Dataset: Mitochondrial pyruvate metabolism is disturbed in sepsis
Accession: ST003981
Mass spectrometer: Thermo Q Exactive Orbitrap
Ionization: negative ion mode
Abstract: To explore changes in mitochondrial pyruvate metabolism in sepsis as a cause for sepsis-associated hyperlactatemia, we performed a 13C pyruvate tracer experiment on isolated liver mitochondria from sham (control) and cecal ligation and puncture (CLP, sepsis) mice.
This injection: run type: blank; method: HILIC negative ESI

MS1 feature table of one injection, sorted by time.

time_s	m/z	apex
54	207.942	1.5e6
55	167.071	4.0e6
55	205.050	2.9e6
55	263.076	1.6e6
56	223.950	2.2e6
56	189.056	2.1e6
57	152.043	5.2e6
57	121.030	6.3e6
58	303.960	1.7e6
58	207.942	1.4e6
59	193.071	5.5e6
59	217.071	3.9e6
59	247.082	2.0e6
59	237.076	1.5e6
60	110.033	2.3e7
60	137.024	7.8e6
60	201.077	5.6e6
60	181.051	5.4e6
60	207.051	4.5e6
60	177.040	3.9e6
60	207.066	2.6e6
60	111.034	1.2e6
62	136.017	1.3e6
65	127.001	1.4e6
70	109.031	1.7e6
74	257.924	1.4e6
75	262.970	2.0e6
75	240.870	1.8e6
76	271.940	7.2e6
76	447.902	2.0e6
76	276.985	1.3e6
76	207.942	1.2e6
76	186.885	1.2e6
76	238.869	1.2e6
76	448.899	2.5e6
76	158.893	1.7e6
76	270.942	1.2e6
77	94.030	3.8e6
79	237.871	1.2e6
82	184.136	1.0e7
